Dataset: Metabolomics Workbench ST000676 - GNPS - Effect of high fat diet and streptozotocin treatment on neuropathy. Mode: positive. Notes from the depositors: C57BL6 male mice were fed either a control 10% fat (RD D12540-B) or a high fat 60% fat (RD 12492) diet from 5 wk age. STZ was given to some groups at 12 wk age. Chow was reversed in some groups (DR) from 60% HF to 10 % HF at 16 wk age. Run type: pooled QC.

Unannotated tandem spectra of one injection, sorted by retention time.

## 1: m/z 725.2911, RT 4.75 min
102.129 (2)
103.132 (1)
621.316 (1)
622.313 (3)
623.318 (5)
624.319 (12)
643.292 (100)
684.233 (5)
725.294 (60)

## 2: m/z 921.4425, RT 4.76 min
301.140 (14)
643.291 (100)
918.473 (1)
921.441 (73)

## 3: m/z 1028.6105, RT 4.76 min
335.176 (1)
391.289 (2)
509.186 (5)
565.247 (8)
621.310 (100)
638.335 (38)
1028.608 (16)

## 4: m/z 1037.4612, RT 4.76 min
215.140 (1)
417.156 (20)
509.183 (7)
509.214 (1)
565.221 (2)
565.253 (10)
621.310 (100)
622.298 (3)
622.331 (2)
643.295 (3)
644.291 (2)
644.326 (2)
645.316 (2)
735.260 (1)
933.202 (4)
977.488 (1)
1002.651 (3)
1037.466 (52)

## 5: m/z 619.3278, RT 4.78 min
147.115 (16)
431.144 (33)
441.290 (14)
509.183 (100)
565.249 (8)
584.431 (8)
601.521 (55)
602.252 (16)
602.416 (8)

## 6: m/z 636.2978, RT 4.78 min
134.092 (1)
184.076 (3)
219.173 (17)
335.181 (3)
337.153 (10)
453.125 (1)
509.164 (5)
509.197 (11)
565.230 (6)
565.260 (15)
565.292 (4)
574.296 (3)
619.265 (8)
619.301 (54)
619.352 (5)
619.375 (3)
619.424 (6)
621.270 (9)
621.307 (100)
621.334 (14)
622.303 (12)

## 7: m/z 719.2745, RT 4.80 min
99.092 (1)
184.072 (21)
367.098 (1)
659.256 (2)
677.272 (1)
701.561 (2)
716.980 (1)
719.278 (100)

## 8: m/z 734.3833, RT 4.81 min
114.092 (4)
433.152 (1)
509.180 (6)
565.247 (4)
621.309 (100)
674.213 (1)
717.526 (1)
734.391 (82)

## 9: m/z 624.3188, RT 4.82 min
223.051 (2)
224.055 (2)
225.059 (1)
272.208 (1)
273.210 (1)
279.116 (1)
280.119 (2)
281.123 (2)
282.121 (1)
335.177 (1)
336.181 (2)
337.185 (2)
338.189 (1)
454.128 (1)
455.126 (4)
456.128 (3)
510.188 (2)
511.191 (10)
512.193 (18)
567.252 (4)
568.258 (13)
624.319 (100)

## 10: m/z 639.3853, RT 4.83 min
215.143 (2)
216.146 (2)
223.052 (5)
224.055 (3)
271.206 (4)
272.209 (5)
279.115 (5)
280.118 (5)
335.177 (6)
336.181 (8)
397.060 (2)
398.064 (2)
453.123 (6)
454.126 (9)
509.185 (14)
510.188 (23)
565.248 (8)
566.250 (31)
620.331 (2)
621.311 (5)
622.312 (100)
623.951 (2)

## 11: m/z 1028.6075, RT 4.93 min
149.024 (1)
391.284 (11)
509.186 (3)
565.251 (6)
621.311 (100)
638.338 (47)
1028.612 (29)

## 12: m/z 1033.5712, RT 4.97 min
413.267 (59)
643.293 (45)
1033.571 (100)

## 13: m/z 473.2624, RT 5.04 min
59.062 (10)
88.112 (1)
129.005 (1)
147.022 (2)
147.116 (1)
195.059 (2)
210.986 (1)
229.000 (3)
231.014 (1)
301.140 (3)
305.032 (2)
361.091 (3)
361.110 (1)
413.253 (3)
413.261 (3)
414.267 (3)
414.289 (2)
417.161 (46)
417.245 (2)
420.421 (2)
438.352 (1)
473.262 (100)

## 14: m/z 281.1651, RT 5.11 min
93.034 (2)
121.028 (4)
122.034 (4)
123.034 (4)
149.024 (58)
150.026 (82)
151.028 (100)
161.005 (1)
205.091 (2)
206.091 (7)
207.092 (23)
239.146 (1)
281.164 (25)

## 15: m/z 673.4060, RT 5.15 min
59.061 (3)
119.079 (9)
119.088 (2)
184.073 (45)
239.243 (9)
283.123 (7)
283.224 (3)
386.297 (35)
388.315 (38)
521.356 (13)
521.381 (26)
521.399 (13)
522.381 (22)
548.027 (9)
656.451 (100)

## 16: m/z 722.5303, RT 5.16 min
101.110 (1)
102.130 (3)
184.072 (13)
359.248 (2)
364.255 (1)
468.371 (1)
509.199 (1)
564.454 (1)
607.506 (1)
607.554 (1)
607.577 (1)
621.307 (3)
621.335 (1)
697.538 (1)
705.487 (4)
722.527 (100)

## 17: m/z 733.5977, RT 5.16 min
184.072 (23)
455.313 (2)
675.542 (100)
733.595 (21)

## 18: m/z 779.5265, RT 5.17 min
184.074 (3)
514.455 (9)
617.173 (1)
638.454 (26)
695.323 (2)
697.518 (96)
748.495 (1)
779.528 (100)

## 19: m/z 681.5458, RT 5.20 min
59.062 (2)
184.073 (2)
185.078 (1)
186.081 (1)
271.202 (1)
331.124 (1)
335.175 (1)
453.122 (1)
468.480 (1)
474.471 (1)
492.473 (1)
498.489 (10)
509.178 (1)
509.198 (1)
565.244 (2)
621.312 (15)
622.304 (1)
622.479 (21)
639.317 (2)
664.449 (1)
679.210 (1)
681.547 (100)

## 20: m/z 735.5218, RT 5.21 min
184.073 (48)
185.078 (19)
301.152 (9)
456.321 (17)
457.323 (10)
552.483 (23)
616.185 (7)
617.179 (94)
621.315 (10)
638.445 (15)
638.468 (9)
675.213 (21)
675.261 (7)
675.475 (8)
676.466 (38)
676.510 (8)
676.553 (14)
677.545 (100)
697.527 (40)
705.486 (8)
705.504 (6)
718.518 (14)

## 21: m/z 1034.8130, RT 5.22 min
413.266 (35)
414.272 (33)
514.449 (4)
639.447 (3)
643.296 (81)
643.436 (3)
644.294 (100)
644.525 (3)
697.531 (34)
723.533 (3)
860.562 (3)
895.235 (5)
897.639 (8)
910.500 (3)
972.502 (6)
972.751 (4)
974.008 (3)
1004.413 (4)
1004.977 (4)
1016.616 (2)
1021.922 (3)
1034.809 (15)

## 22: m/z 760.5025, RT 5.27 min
184.073 (19)
185.076 (3)
601.518 (1)
700.490 (1)
701.564 (8)
702.564 (100)

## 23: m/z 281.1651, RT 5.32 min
65.043 (1)
93.035 (2)
94.035 (3)
121.029 (5)
122.032 (4)
123.034 (4)
149.023 (55)
150.027 (83)
151.028 (100)
205.086 (6)
206.087 (4)
206.104 (1)
207.089 (19)
248.993 (2)
281.166 (27)

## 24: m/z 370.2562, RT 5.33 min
71.091 (2)
93.075 (1)
94.066 (1)
104.109 (2)
118.919 (2)
118.926 (2)
124.998 (2)
162.945 (24)
180.958 (3)
184.073 (3)
222.018 (9)
222.033 (1)
242.138 (1)
262.253 (16)
335.322 (2)
353.179 (1)
353.249 (5)
353.341 (11)
353.359 (2)
361.253 (22)
361.755 (2)
370.257 (100)

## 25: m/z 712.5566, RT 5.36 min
59.063 (2)
184.074 (24)
529.391 (1)
529.479 (4)
540.473 (14)
541.495 (1)
653.474 (8)
664.467 (26)
665.467 (1)
665.494 (2)
671.337 (1)
695.496 (2)
695.517 (5)
699.328 (1)
700.529 (1)
701.560 (100)
702.562 (12)

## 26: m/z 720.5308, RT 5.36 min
184.075 (6)
185.078 (1)
280.268 (1)
313.139 (1)
391.283 (1)
461.796 (1)
500.487 (4)
501.487 (1)
518.498 (5)
558.499 (1)
558.537 (1)
616.170 (2)
616.193 (1)
618.201 (1)
621.350 (21)
654.433 (1)
680.444 (3)
690.999 (5)
691.497 (1)
703.470 (1)
718.234 (1)
720.540 (100)

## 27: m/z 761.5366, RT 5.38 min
163.113 (2)
179.107 (3)
184.073 (19)
185.075 (4)
203.143 (2)
219.175 (79)
520.210 (2)
540.475 (3)
576.284 (2)
602.529 (9)
632.334 (30)
664.471 (6)
688.396 (40)
701.554 (2)
702.476 (3)
702.563 (17)
703.565 (100)
723.547 (14)
731.525 (11)
743.548 (3)
743.565 (3)
744.458 (27)

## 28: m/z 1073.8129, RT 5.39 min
184.082 (1)
540.489 (2)
584.260 (3)
643.331 (6)
664.468 (12)
665.470 (2)
675.415 (1)
707.571 (3)
723.541 (66)
724.515 (1)
724.544 (12)
724.569 (3)
725.533 (2)
872.586 (2)
969.541 (2)
1011.517 (6)
1013.574 (6)
1029.562 (1)
1042.983 (2)
1043.127 (2)
1043.973 (1)
1073.817 (100)

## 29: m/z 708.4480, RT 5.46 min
88.113 (100)
184.077 (6)
259.200 (8)
429.241 (5)
488.488 (11)
593.502 (18)
593.533 (18)
621.353 (56)
649.500 (13)
691.366 (12)
691.476 (8)

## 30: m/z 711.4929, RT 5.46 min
59.063 (22)
528.475 (56)
652.467 (100)
709.244 (5)

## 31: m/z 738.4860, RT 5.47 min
86.073 (2)
88.113 (5)
184.075 (5)
185.072 (1)
263.228 (1)
265.254 (1)
281.246 (2)
421.274 (1)
423.275 (2)
528.477 (2)
545.491 (3)
545.514 (1)
549.475 (3)
549.521 (1)
680.535 (1)
696.583 (2)
703.513 (2)
703.533 (3)
711.559 (1)
721.444 (2)
721.527 (20)
738.496 (100)

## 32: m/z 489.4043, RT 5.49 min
59.062 (13)
99.090 (3)
317.114 (2)
431.339 (2)
431.362 (1)
489.406 (100)

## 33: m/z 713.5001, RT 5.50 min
59.064 (2)
184.074 (4)
528.477 (7)
529.477 (14)
530.480 (44)
653.473 (15)
654.474 (100)
711.270 (2)

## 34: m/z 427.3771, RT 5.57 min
81.067 (5)
105.030 (9)
119.082 (3)
139.114 (21)
149.016 (7)
157.117 (8)
165.086 (3)
185.117 (100)
185.142 (8)
203.126 (14)
262.973 (7)
262.990 (2)
297.237 (7)
315.250 (34)
315.270 (5)
341.123 (19)
344.194 (8)
383.177 (16)
383.205 (5)
397.253 (6)
410.412 (3)
427.375 (91)

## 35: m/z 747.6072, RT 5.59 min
184.073 (24)
301.140 (9)
469.325 (2)
469.360 (4)
491.353 (1)
682.464 (1)
683.481 (1)
689.563 (26)
693.439 (1)
729.566 (1)
729.589 (1)
729.610 (1)
730.531 (1)
730.554 (1)
741.542 (2)
741.580 (1)
742.553 (3)
743.550 (2)
743.565 (1)
745.234 (1)
747.600 (100)

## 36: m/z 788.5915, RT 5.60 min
184.074 (11)
599.506 (1)
730.540 (100)
788.593 (25)

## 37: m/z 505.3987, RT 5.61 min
59.063 (28)
59.087 (2)
138.061 (3)
392.295 (7)
447.359 (4)
447.381 (8)
505.393 (100)

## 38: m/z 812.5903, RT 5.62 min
184.073 (14)
569.454 (2)
584.333 (1)
693.446 (1)
752.498 (3)
752.529 (7)
753.450 (4)
754.539 (100)
755.530 (1)
794.610 (21)
812.595 (49)

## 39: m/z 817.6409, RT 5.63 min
179.105 (6)
184.072 (11)
219.173 (14)
318.186 (2)
470.230 (4)
688.387 (2)
688.424 (1)
730.539 (100)
744.463 (2)
754.520 (1)
782.512 (1)
800.518 (12)

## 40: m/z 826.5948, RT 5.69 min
184.073 (12)
621.481 (1)
643.470 (7)
767.465 (9)
768.554 (1)
808.588 (56)
826.585 (100)

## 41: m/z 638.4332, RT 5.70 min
88.113 (18)
215.137 (1)
223.053 (3)
271.207 (2)
279.109 (2)
279.117 (1)
335.176 (4)
377.084 (1)
453.119 (4)
509.185 (18)
565.250 (13)
621.310 (87)
638.430 (100)

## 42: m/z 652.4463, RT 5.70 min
101.072 (6)
101.110 (31)
102.128 (91)
301.145 (26)
374.344 (33)
383.140 (8)
439.202 (64)
495.272 (23)
551.299 (15)
551.344 (52)
599.510 (41)
617.486 (21)
617.516 (31)
635.348 (100)
635.366 (56)

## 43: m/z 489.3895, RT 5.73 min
131.087 (4)
137.097 (2)
149.098 (2)
151.073 (2)
165.091 (4)
177.090 (11)
191.141 (4)
233.152 (3)
247.173 (1)
275.200 (1)
317.247 (2)
331.264 (2)
347.295 (2)
359.292 (3)
373.308 (5)
383.369 (3)
401.382 (2)
411.361 (3)
429.372 (77)
431.388 (2)
461.409 (2)
489.395 (100)

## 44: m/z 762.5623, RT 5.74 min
184.072 (10)
185.078 (1)
219.179 (1)
449.270 (1)
573.483 (3)
573.513 (1)
579.500 (2)
621.493 (17)
703.489 (4)
703.544 (1)
704.570 (13)
704.616 (2)
745.544 (1)
762.557 (100)

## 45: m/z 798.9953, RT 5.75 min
59.064 (2)
149.025 (17)
167.036 (11)
184.074 (55)
391.290 (100)
392.302 (12)
697.272 (5)
740.533 (11)
740.573 (3)
778.541 (12)
779.561 (12)
780.578 (6)
781.550 (3)

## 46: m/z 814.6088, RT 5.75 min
184.073 (10)
631.472 (2)
755.462 (3)
756.555 (100)
814.602 (26)

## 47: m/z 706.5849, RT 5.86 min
125.000 (1)
184.074 (36)
185.077 (16)
186.078 (14)
187.082 (2)
688.569 (1)
688.595 (1)
703.570 (1)
704.330 (1)
706.582 (100)

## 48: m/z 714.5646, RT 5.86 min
184.074 (31)
502.499 (1)
520.512 (1)
542.492 (20)
543.501 (2)
573.488 (9)
666.478 (42)
667.481 (2)
703.575 (100)
704.579 (7)
714.555 (34)

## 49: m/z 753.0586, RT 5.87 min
184.072 (39)
520.494 (2)
542.489 (18)
597.481 (1)
619.471 (7)
619.505 (4)
620.466 (1)
666.483 (24)
703.577 (82)
704.571 (3)
704.589 (4)
704.613 (2)
706.612 (2)
707.562 (4)
725.560 (100)
726.533 (4)
726.574 (7)
727.576 (1)
743.459 (15)
743.506 (2)
744.463 (3)
753.060 (17)

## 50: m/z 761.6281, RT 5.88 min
184.073 (21)
703.576 (100)
761.629 (21)

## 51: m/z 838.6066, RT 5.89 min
184.073 (11)
780.555 (100)
820.623 (2)
838.611 (28)

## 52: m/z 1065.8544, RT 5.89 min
184.074 (11)
542.498 (2)
666.482 (8)
703.577 (100)
704.575 (11)
725.554 (62)
726.560 (7)
1065.850 (24)

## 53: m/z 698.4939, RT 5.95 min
119.086 (15)
133.067 (2)
135.081 (3)
157.101 (2)
252.262 (2)
264.268 (8)
267.268 (10)
413.327 (58)
506.504 (3)
518.479 (9)
518.503 (8)
520.511 (2)
529.392 (30)
536.507 (5)
536.526 (3)
547.403 (85)
557.480 (3)
638.149 (6)
638.196 (2)
680.550 (3)
681.472 (91)
698.501 (100)

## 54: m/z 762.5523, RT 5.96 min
184.074 (14)
185.076 (2)
502.341 (1)
503.333 (1)
573.485 (1)
579.491 (1)
599.502 (1)
621.490 (15)
622.434 (1)
703.470 (5)
703.572 (4)
704.578 (59)
725.573 (1)
726.570 (1)
733.006 (1)
744.600 (1)
745.563 (1)
746.532 (1)
756.560 (1)
762.545 (100)

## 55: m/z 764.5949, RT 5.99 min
184.073 (35)
302.148 (2)
337.275 (8)
526.335 (1)
579.532 (4)
623.503 (100)
706.538 (87)
725.561 (3)
751.574 (2)

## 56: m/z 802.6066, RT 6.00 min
184.072 (16)
219.174 (58)
220.177 (25)
597.478 (2)
619.470 (33)
743.464 (34)
744.552 (100)
785.530 (16)
798.564 (3)

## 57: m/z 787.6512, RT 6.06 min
184.073 (21)
478.331 (3)
479.333 (1)
550.332 (2)
623.513 (2)
624.509 (2)
646.488 (4)
659.434 (2)
708.458 (2)
709.474 (1)
727.572 (4)
728.471 (4)
729.592 (100)
744.473 (3)
785.052 (1)

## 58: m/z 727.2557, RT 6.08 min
146.982 (3)
522.530 (4)
544.505 (45)
586.492 (2)
668.498 (100)
725.249 (2)

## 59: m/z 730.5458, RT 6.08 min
86.097 (1)
125.000 (3)
184.074 (100)
185.077 (25)
712.586 (7)
728.265 (4)

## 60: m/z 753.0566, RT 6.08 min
146.979 (6)
184.074 (31)
568.505 (23)
568.543 (3)
569.510 (37)
570.502 (3)
570.520 (6)
571.471 (4)
571.484 (3)
692.320 (4)
692.483 (14)
692.513 (18)
693.500 (100)
694.488 (9)
694.510 (10)
694.556 (3)
695.453 (8)
750.181 (5)
753.051 (38)

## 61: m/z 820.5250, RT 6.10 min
184.073 (100)
185.076 (7)
198.089 (6)
629.514 (6)
732.566 (16)
733.561 (96)
754.517 (12)
761.449 (22)
761.484 (6)
769.491 (18)
785.594 (7)
807.580 (11)
808.563 (9)
809.591 (10)
812.559 (14)
812.592 (26)

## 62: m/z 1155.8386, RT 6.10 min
751.603 (49)
754.540 (18)
828.555 (89)
829.583 (4)
830.567 (4)
1155.823 (100)

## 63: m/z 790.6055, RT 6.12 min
184.072 (18)
369.352 (17)
404.388 (8)
649.519 (10)
732.553 (100)
